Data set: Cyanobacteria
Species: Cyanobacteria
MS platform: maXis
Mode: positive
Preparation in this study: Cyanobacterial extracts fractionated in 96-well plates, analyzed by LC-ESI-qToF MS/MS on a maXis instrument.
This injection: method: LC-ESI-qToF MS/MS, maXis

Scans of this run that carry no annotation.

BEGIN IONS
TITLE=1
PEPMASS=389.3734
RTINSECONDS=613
149.0208 100
150.0287 20
158.1469 18
167.0295 42
177.1079 16
179.0371 14
184.8867 48
192.0416 27
193.0511 22
193.1119 21
206.0494 21
221.1487 22
250.9149 18
252.8761 32
262.9027 25
275.1042 19
301.0619 20
308.1532 21
317.1953 21
325.0575 18
349.7572 16
350.2747 17
371.2247 15
387.1212 22
387.2034 17
END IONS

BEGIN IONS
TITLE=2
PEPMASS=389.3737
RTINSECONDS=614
129.9868 13
149.0212 100
168.0773 14
192.0389 15
194.0508 15
205.0484 15
206.0555 13
206.8704 16
241.1223 15
251.0068 16
300.1483 13
323.1346 13
327.2178 14
371.2254 12
372.2316 18
387.1010 14
387.1932 29
387.3024 14
389.3763 19
END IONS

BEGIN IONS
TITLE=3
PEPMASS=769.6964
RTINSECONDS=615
91.0380 17
111.1122 19
150.0924 21
158.9642 19
161.1263 38
164.1128 20
164.1511 18
172.0187 20
205.1568 18
215.1831 21
226.9512 61
294.9334 27
307.2184 34
314.2755 17
329.1210 19
343.3018 17
362.9213 40
363.9315 20
409.8918 18
413.2576 27
426.8339 21
430.9080 40
459.0574 18
464.3590 17
491.2573 100
492.2681 28
497.3110 23
498.3151 17
498.8961 57
519.2902 77
520.2867 17
566.8889 56
605.4793 22
766.5101 30
767.3179 18
767.5252 66
END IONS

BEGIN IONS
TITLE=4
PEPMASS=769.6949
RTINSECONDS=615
111.1229 15
129.9848 13
153.0939 18
158.9679 15
165.0168 13
201.1669 12
226.9484 55
234.1814 13
261.2352 17
293.1986 12
307.2188 12
314.2763 13
335.2626 13
337.1259 14
359.8783 12
361.0154 11
362.9261 47
385.2303 13
430.9109 28
475.3236 13
491.2617 54
492.2675 19
498.9034 28
511.2819 14
519.2996 56
520.2875 16
566.8937 58
583.8647 12
587.4669 16
606.4163 13
611.4885 25
634.8703 30
702.8555 12
720.1641 14
766.5425 17
767.5285 100
END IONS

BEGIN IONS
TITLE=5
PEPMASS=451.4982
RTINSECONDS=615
141.0525 54
304.1715 67
381.2911 58
394.2137 100
406.3754 74
409.3048 54
410.3239 59
412.2932 65
413.2648 78
414.4698 59
434.2997 55
435.2124 64
449.1895 42
449.2776 71
449.3542 78
END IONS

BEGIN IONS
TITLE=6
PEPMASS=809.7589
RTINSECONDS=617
165.0832 20
201.0341 22
226.9535 41
292.9600 19
313.2773 33
315.1041 18
322.1523 19
343.1476 20
348.2939 23
362.9232 18
373.1092 20
413.2177 25
414.2225 18
430.9251 20
441.2061 20
468.2527 22
493.4174 19
511.3724 20
523.3194 49
524.3195 30
525.3328 20
537.9322 23
559.3235 23
585.0286 20
595.3430 100
596.3460 37
623.3769 19
624.3824 21
637.3879 49
651.4070 24
665.4177 29
677.0433 20
677.8253 21
693.4438 25
720.4041 24
807.5205 34
END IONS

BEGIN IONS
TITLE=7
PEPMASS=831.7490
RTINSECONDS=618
134.1005 28
185.0426 27
201.0401 26
226.9508 40
287.1720 26
315.1056 31
339.1899 28
362.9221 38
369.1575 26
371.1654 35
377.2649 29
392.2840 26
402.1551 31
471.2291 31
497.3110 84
499.3098 36
523.3208 48
525.2849 26
543.3770 26
569.3333 58
570.3298 27
571.3411 31
577.2874 31
625.3713 27
665.3827 40
705.4171 100
706.4187 81
707.4369 33
708.4418 53
747.4658 33
773.4398 29
787.4921 54
788.4913 34
788.5253 47
813.5245 51
816.5399 33
END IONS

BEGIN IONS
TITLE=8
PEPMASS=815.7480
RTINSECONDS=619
117.0717 36
123.0341 30
185.0474 25
216.9182 27
226.9456 28
239.2387 37
241.1849 28
243.9430 25
247.2452 28
299.9528 28
315.1237 28
327.2153 27
336.1624 30
353.2696 36
455.3787 26
457.2094 36
465.2744 33
467.5304 28
497.3081 100
498.3164 38
521.3157 30
523.3201 32
524.4005 26
535.2839 47
535.3334 38
540.3541 32
559.3123 34
637.4734 42
642.4366 35
728.4922 26
748.8690 25
756.4404 26
803.2498 38
811.5467 35
812.5474 37
813.5117 73
END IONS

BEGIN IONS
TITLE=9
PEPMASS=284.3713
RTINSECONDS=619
129.9891 98
138.1258 91
190.7972 85
196.2223 67
217.7807 70
222.8695 65
231.1435 67
239.1466 70
266.2781 81
267.2856 76
269.0698 100
END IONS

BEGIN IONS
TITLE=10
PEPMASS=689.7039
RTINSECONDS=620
219.1567 35
226.9483 49
228.0377 39
265.9550 77
271.0804 38
277.1585 42
346.7878 36
404.9124 39
420.8852 31
430.9158 35
452.4189 37
469.9550 46
474.9417 41
487.1347 43
542.7610 47
557.8798 35
563.5999 37
620.4116 45
621.4032 34
636.9249 61
638.5027 40
639.2873 40
644.3787 43
645.4216 32
685.4225 41
686.4415 100
686.4832 29
687.3915 55
687.5367 74
END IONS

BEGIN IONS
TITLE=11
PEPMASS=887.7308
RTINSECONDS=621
119.0818 3
197.9727 4
225.0300 4
226.9478 3
255.0830 4
259.0734 4
272.9466 3
299.0656 7
321.2016 4
343.1241 4
348.1959 3
359.2615 3
387.1210 4
431.9745 3
465.3575 4
477.2885 3
480.3625 3
481.5461 3
494.5588 6
517.2758 19
518.2850 5
543.2932 10
544.2943 6
562.3134 4
790.4500 6
819.4997 100
820.5024 44
821.5009 15
822.5120 6
829.4300 3
841.4806 11
842.5060 5
842.6511 4
843.4484 3
843.4946 5
885.5610 4
END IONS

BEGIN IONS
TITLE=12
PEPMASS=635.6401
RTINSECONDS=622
107.0452 36
119.0885 24
137.1005 31
147.1114 22
149.0944 24
155.1015 23
158.9650 33
163.1413 34
171.0881 24
173.1301 50
187.1475 34
197.1283 70
201.1662 23
202.1608 41
211.1465 29
217.1537 25
217.8031 25
226.9516 87
227.9499 24
253.1946 34
255.1786 22
255.2454 25
273.2165 22
285.2207 33
332.2335 33
333.2408 100
337.2489 24
357.2452 25
359.2559 29
362.9252 76
430.9152 52
569.3129 27
578.3179 26
613.8454 24
632.3865 23
633.4862 33
END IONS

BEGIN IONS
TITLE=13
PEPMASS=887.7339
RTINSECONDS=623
158.9563 3
160.1199 3
187.1530 4
226.9518 6
243.9512 5
273.1475 3
299.0737 5
359.2519 3
427.2856 4
494.5717 7
498.3164 4
508.5984 4
517.2773 24
518.2751 10
522.5989 3
527.2452 3
543.2894 15
543.4179 3
560.2728 3
665.3959 3
692.9872 3
815.5415 4
817.5330 4
819.5018 100
820.2533 3
820.5106 38
821.5089 19
821.6072 3
822.5029 3
822.5952 3
841.4599 8
842.4970 5
842.5424 3
883.5490 4
885.3223 4
885.5598 4
END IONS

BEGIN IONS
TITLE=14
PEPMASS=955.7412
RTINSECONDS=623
158.9738 21
192.9766 9
217.1073 11
226.9508 32
265.9606 16
270.9977 10
324.8784 9
395.8932 11
405.2396 10
407.0562 9
427.2404 9
430.9169 9
453.1162 9
457.3276 9
466.1396 11
495.2949 12
517.2794 14
518.2711 12
522.6041 10
523.6009 18
532.2325 12
543.3066 10
549.2431 12
557.2861 9
629.6025 10
705.5204 9
774.8424 9
815.5131 12
815.5756 9
817.7477 13
819.0798 9
819.5041 100
820.5062 62
821.5209 21
942.5527 10
953.7261 12
END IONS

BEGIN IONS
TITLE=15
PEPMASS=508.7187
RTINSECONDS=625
140.1438 37
143.0681 51
158.9740 33
161.0202 33
171.0649 42
184.8925 34
215.0518 34
226.9470 47
226.9839 36
242.2823 38
243.1193 100
253.2627 32
256.2621 85
257.2616 72
267.1206 33
270.3204 38
284.2866 48
285.3030 34
293.2150 39
306.8898 42
363.7303 47
373.1563 41
373.7216 36
441.2904 34
442.2968 41
442.8766 39
449.8064 48
450.5114 48
453.7947 36
459.2322 40
464.5110 42
465.5346 41
492.5354 38
506.2458 37
506.2996 34
507.1461 41
END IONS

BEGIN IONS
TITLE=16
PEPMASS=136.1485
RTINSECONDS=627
72.0031 11
94.0663 8
97.9873 11
102.9957 10
106.0649 7
107.0700 11
108.0833 11
118.0637 7
120.0742 8
121.0884 100
122.0919 7
128.0295 7
133.9595 8
134.0911 16
END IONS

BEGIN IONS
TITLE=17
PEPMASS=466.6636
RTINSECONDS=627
95.0861 33
129.9867 36
153.0220 41
158.9614 31
174.9066 33
181.1186 30
226.9519 46
242.2868 34
243.9451 31
262.1519 29
265.9561 32
269.0557 29
271.1519 30
287.1476 32
293.1740 30
352.8308 40
358.1505 30
366.8029 33
381.1006 34
393.2335 32
427.2844 100
431.2684 44
452.3629 34
463.2661 34
463.7159 30
463.7614 45
464.2988 75
464.7791 32
END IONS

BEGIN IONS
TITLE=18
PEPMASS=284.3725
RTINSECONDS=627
133.0835 66
150.9614 61
173.0798 79
192.8773 71
216.9232 100
217.0815 61
249.8511 77
282.2727 69
END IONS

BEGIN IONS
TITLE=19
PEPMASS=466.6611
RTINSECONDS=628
127.1482 31
135.0022 37
147.0459 37
154.9675 35
155.0840 28
158.9611 36
174.9852 33
177.1105 34
265.9659 39
315.8889 38
318.0747 32
327.2170 32
339.2943 33
381.3369 28
427.2853 100
428.2750 42
441.2669 33
463.7860 29
464.2698 73
END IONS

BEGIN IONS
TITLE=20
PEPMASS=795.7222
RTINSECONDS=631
81.9039 5
95.0840 4
127.0376 7
129.0716 5
135.1190 4
157.1001 4
161.1308 4
175.1451 7
179.1448 4
181.1049 5
221.9750 4
227.9617 4
241.0816 4
241.1959 6
243.0838 8
244.0846 4
262.2256 7
294.9362 4
305.2747 4
333.2428 7
336.2653 5
495.2909 6
496.3093 8
517.2776 100
518.2780 19
519.2904 57
520.2969 20
521.2987 10
566.8779 5
633.4507 4
727.4624 5
770.8588 4
792.5353 10
792.8744 4
793.0006 4
793.5444 20
END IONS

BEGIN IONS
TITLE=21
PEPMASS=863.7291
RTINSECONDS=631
111.1161 7
172.1175 6
240.0601 6
275.0909 5
281.9882 6
299.0783 12
320.8674 7
321.1732 8
364.2155 6
401.2675 5
429.2742 6
441.3130 7
446.9193 7
497.3147 6
507.2795 9
517.2762 18
518.2769 10
519.2907 17
523.6128 6
558.2631 9
631.3556 6
791.5344 6
793.5385 8
795.5010 100
796.5044 76
797.5008 20
798.5054 9
814.4217 6
817.4904 7
818.4708 10
819.4918 8
845.5245 8
859.5416 12
860.6522 6
861.4642 7
861.5594 10
END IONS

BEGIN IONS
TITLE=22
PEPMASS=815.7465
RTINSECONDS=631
151.1299 35
158.9636 86
171.1218 36
200.9600 53
218.9291 39
226.9504 100
239.9614 46
259.2055 47
267.2111 42
268.8660 38
285.3125 41
313.2735 35
315.2739 37
337.9323 46
339.2906 34
413.2605 55
415.1568 35
424.8989 37
456.3278 36
495.9247 44
497.3017 97
497.7209 38
524.3600 50
534.3227 37
542.9026 39
561.2811 41
630.8307 41
631.8657 35
643.4169 36
681.3989 35
681.4745 47
692.8295 36
784.6094 35
813.4484 68
813.4983 44
813.9504 39
END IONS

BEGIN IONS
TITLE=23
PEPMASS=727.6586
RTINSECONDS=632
159.8781 73
199.0970 63
216.9287 63
221.1369 64
223.1238 51
226.9479 64
227.9467 69
252.8731 54
267.0940 61
280.9933 51
291.1396 66
305.1808 70
320.8737 63
327.2351 71
329.2384 53
337.0915 63
383.2433 51
403.2350 53
450.2639 73
474.4326 54
509.3476 59
581.0768 54
592.8198 83
618.7401 63
629.5919 53
657.3729 56
663.4565 69
678.8539 54
685.2925 54
685.4233 77
686.4317 67
698.5185 100
711.5312 56
724.4813 56
725.5180 63
725.6392 60
END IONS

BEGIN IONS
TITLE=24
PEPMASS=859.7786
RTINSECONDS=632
145.0524 5
153.1252 5
158.9721 6
189.0823 6
209.1946 5
226.9506 19
274.9721 5
318.1848 5
321.1927 5
323.1660 5
336.9308 5
339.0341 5
341.2213 5
363.9249 5
372.1755 5
373.1056 10
417.2271 5
425.2271 6
430.9131 5
441.2461 7
441.3006 5
495.3223 7
517.2774 17
518.2783 7
519.2896 5
520.3009 5
524.3339 6
630.4410 7
633.4672 6
791.5172 11
792.5251 9
793.5394 11
795.4994 100
796.5065 39
797.5110 13
857.5396 15
END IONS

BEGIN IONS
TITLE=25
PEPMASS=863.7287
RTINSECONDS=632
97.0244 4
128.1417 4
158.9650 7
226.9529 4
252.8805 4
259.2019 4
267.9756 4
281.0563 7
299.0722 10
323.1910 5
430.9182 5
447.8867 5
459.2082 4
517.2774 14
518.2864 4
519.2873 11
520.3006 6
530.4103 5
541.2896 5
634.8793 4
687.8670 4
700.6173 5
781.3400 4
792.5216 5
793.5463 6
793.6409 4
795.5026 100
796.5027 68
797.5008 22
798.5129 4
799.8528 4
817.4829 5
819.5106 4
859.5427 14
860.5424 7
861.5303 5
END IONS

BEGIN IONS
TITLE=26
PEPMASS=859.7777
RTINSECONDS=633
158.9636 8
179.1765 6
200.9766 6
226.9510 14
243.0812 6
259.0849 8
270.2278 8
299.0795 6
311.9260 7
340.2988 6
362.9287 7
371.1666 8
381.4374 7
401.2869 7
430.9105 6
441.2931 9
466.5338 8
494.5734 6
509.2839 8
524.3348 9
596.3268 6
597.3573 10
713.4919 7
731.4581 7
791.5279 13
792.5418 9
793.5450 13
794.5511 7
795.5011 100
796.5043 42
797.5047 7
813.4954 8
814.5040 6
817.4827 7
855.6605 6
857.5198 22
END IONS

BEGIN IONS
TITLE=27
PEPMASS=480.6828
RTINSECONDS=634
62.9458 46
123.0615 74
158.9592 41
177.1069 47
200.0686 57
217.1064 38
238.9041 39
242.2859 54
254.2819 38
256.2971 39
270.3136 47
270.9698 39
271.3138 40
283.1707 55
291.2468 38
303.1977 42
304.9811 39
363.1700 42
379.1350 52
413.2693 40
417.3468 39
419.3736 63
436.7911 54
437.7856 51
439.2920 100
439.3566 46
441.2988 70
442.2976 83
443.3445 39
444.3002 63
463.2586 45
477.2918 29
477.5775 49
478.2430 41
478.2766 46
478.3293 64
END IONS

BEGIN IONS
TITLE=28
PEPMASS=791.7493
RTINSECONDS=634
109.0653 23
121.0977 30
147.1199 17
158.9653 14
182.9698 16
185.0346 16
201.0690 16
219.1783 17
226.9519 23
227.9515 14
241.0710 15
243.0861 42
243.2106 15
268.8417 15
291.1822 19
333.2466 16
335.2549 56
340.2865 23
347.2109 14
362.9236 35
488.9193 15
495.2932 17
500.3898 15
510.2973 16
516.8900 15
517.2726 100
519.2899 37
519.3629 14
523.3246 32
533.2487 14
559.2525 18
593.4805 15
612.4720 15
623.3483 15
660.8162 16
727.4602 16
END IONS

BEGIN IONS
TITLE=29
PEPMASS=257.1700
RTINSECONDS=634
120.9866 100
137.0740 69
156.8898 92
227.2161 69
255.1834 84
END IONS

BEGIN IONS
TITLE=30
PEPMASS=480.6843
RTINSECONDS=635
165.0842 28
188.1221 38
195.0013 33
228.2761 38
242.2878 32
254.2783 54
256.3003 41
268.3004 32
276.1597 29
317.9205 42
341.1239 32
345.9181 28
352.1857 32
366.1642 35
385.3086 30
411.7682 32
413.2230 29
414.2834 29
422.4761 32
439.2785 38
441.2991 100
442.3031 48
443.2774 28
443.3235 30
447.3209 30
465.5311 38
474.7682 34
475.3884 28
477.5110 40
478.1733 30
478.3256 30
END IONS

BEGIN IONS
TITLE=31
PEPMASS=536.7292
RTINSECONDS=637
133.0826 55
158.9679 77
193.1967 49
199.9871 68
211.1378 63
218.9310 59
226.9529 68
254.2690 59
262.9304 79
265.9604 100
266.9664 49
268.2908 49
285.2949 59
286.3035 52
299.3057 58
355.1946 59
371.2114 59
403.2450 63
424.7164 59
447.7926 72
453.7788 58
457.3250 61
464.1543 49
471.2761 54
471.7989 54
482.2025 69
492.5693 54
495.3363 97
496.2370 54
505.8171 76
521.2604 72
533.2260 51
533.8511 59
534.2939 77
534.3799 51
534.5939 59
END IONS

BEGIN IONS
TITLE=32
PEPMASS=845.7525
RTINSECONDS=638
97.0279 20
134.8584 15
148.1161 14
158.9614 26
159.1211 17
163.8672 20
185.0405 14
226.9511 32
227.1384 15
227.9668 15
243.0931 17
265.9625 14
291.8926 19
294.9397 14
301.1400 15
317.0345 14
317.2223 17
325.2247 14
378.8985 14
424.4830 14
426.4901 16
427.2856 21
441.2917 21
477.2041 14
514.8658 14
522.3152 14
523.3112 22
543.2993 100
544.2940 17
544.3369 23
577.8939 15
709.2160 14
761.8222 15
840.5697 14
841.5499 28
843.5584 28
END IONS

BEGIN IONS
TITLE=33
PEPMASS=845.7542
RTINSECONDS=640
82.8772 12
143.0891 13
147.1130 15
169.0970 12
173.1366 16
187.1413 21
226.9489 25
243.0901 12
251.0906 15
254.9806 12
263.2277 12
269.0707 13
274.1502 15
279.1044 12
300.9677 13
393.2039 13
426.3741 17
427.2746 28
432.2462 14
438.1280 12
441.2959 34
499.5410 14
523.3358 12
525.3167 12
543.2885 100
544.2921 22
603.4556 13
675.8015 12
693.4087 13
709.4021 12
759.8306 13
841.5378 20
841.6208 13
842.5499 24
843.5059 27
843.5594 31
END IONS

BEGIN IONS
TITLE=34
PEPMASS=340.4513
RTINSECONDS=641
130.1222 61
135.0030 54
184.8929 66
191.9185 57
193.1942 65
271.1276 44
326.1761 42
327.2124 70
338.1176 54
338.3323 100
END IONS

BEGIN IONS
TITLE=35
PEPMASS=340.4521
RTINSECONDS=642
123.1191 100
134.9992 89
136.9601 65
171.0327 76
184.8873 65
186.2223 80
225.8801 87
228.2284 82
230.8874 76
255.1108 71
323.1649 93
326.1873 76
END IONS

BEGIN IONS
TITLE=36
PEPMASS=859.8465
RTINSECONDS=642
226.9510 11
228.9625 5
237.0689 6
239.8650 4
282.9804 5
301.2231 5
306.8924 5
310.8334 4
315.1585 10
317.9104 6
329.2374 4
335.2662 6
381.9615 4
389.8690 5
439.2823 5
441.1526 5
441.2987 100
442.3018 39
471.1169 6
499.3319 5
521.2565 5
522.5997 11
604.8249 6
670.8757 5
695.4115 4
721.6650 4
727.0095 5
769.4923 4
795.2770 5
795.5043 18
796.5082 5
801.6023 5
815.4981 6
833.5470 6
856.4606 5
857.6700 4
END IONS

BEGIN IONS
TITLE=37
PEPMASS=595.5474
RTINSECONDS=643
158.9619 53
179.1468 40
184.8893 28
185.8831 26
226.9586 100
227.9610 37
243.1427 34
250.8856 32
256.9542 27
257.1010 29
301.1747 28
302.9488 27
313.2904 39
320.9546 28
347.1740 32
362.9373 41
383.1913 29
388.8480 28
388.8759 28
456.8406 45
462.3477 27
478.9185 28
493.3607 38
497.3331 28
502.3823 41
522.3610 32
525.2824 68
525.3850 34
525.8412 27
526.2860 27
527.2703 31
574.3553 28
592.3091 27
592.4351 36
592.5174 39
593.8792 35
END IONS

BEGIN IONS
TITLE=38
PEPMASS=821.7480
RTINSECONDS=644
133.0914 23
159.0627 23
163.0677 25
185.0395 25
187.1023 20
198.1420 23
226.9502 68
227.9509 29
259.2162 30
265.9582 19
276.1954 21
381.1513 19
418.2933 21
441.2927 19
472.9044 21
480.5403 35
481.5481 32
504.9387 19
517.2771 100
517.8335 21
518.2752 26
519.2893 21
525.4966 21
538.7753 19
545.3038 49
546.3000 33
592.8295 19
621.4850 19
647.8761 21
659.4494 37
741.9092 28
752.9919 23
817.5165 43
819.4312 20
819.4976 30
819.5532 26
END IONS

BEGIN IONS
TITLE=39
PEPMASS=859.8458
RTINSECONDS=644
117.0507 2
197.9768 2
220.9517 3
226.9500 6
284.2894 2
300.2038 2
315.1515 7
320.9781 2
336.9427 2
343.1877 2
393.6559 2
434.3896 2
438.9134 2
441.2952 100
441.3763 2
442.2983 32
442.4011 2
443.2978 8
444.3053 2
459.3256 2
465.2070 2
469.3328 2
522.5965 7
523.3166 2
542.2932 2
543.2971 3
618.9034 2
627.3422 2
629.3922 2
731.4321 2
733.5016 2
756.5670 2
790.8299 2
793.5386 3
795.4885 4
814.4946 3
END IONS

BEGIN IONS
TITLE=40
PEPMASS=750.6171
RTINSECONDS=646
158.9673 7
226.9124 6
226.9604 6
265.9514 6
271.0671 6
271.1457 7
313.2640 6
330.2554 6
333.9467 6
346.7783 7
397.2325 6
441.2864 7
447.3108 6
483.8447 6
532.8930 7
536.1454 7
664.9377 6
676.4495 7
680.7776 7
684.4357 9
694.4058 6
695.3342 9
709.0536 7
709.3780 100
710.3810 26
710.9813 6
711.3752 35
711.4469 7
712.3728 8
713.3867 10
716.4747 7
718.5907 7
746.4805 7
746.8414 8
747.8418 12
748.0797 7
END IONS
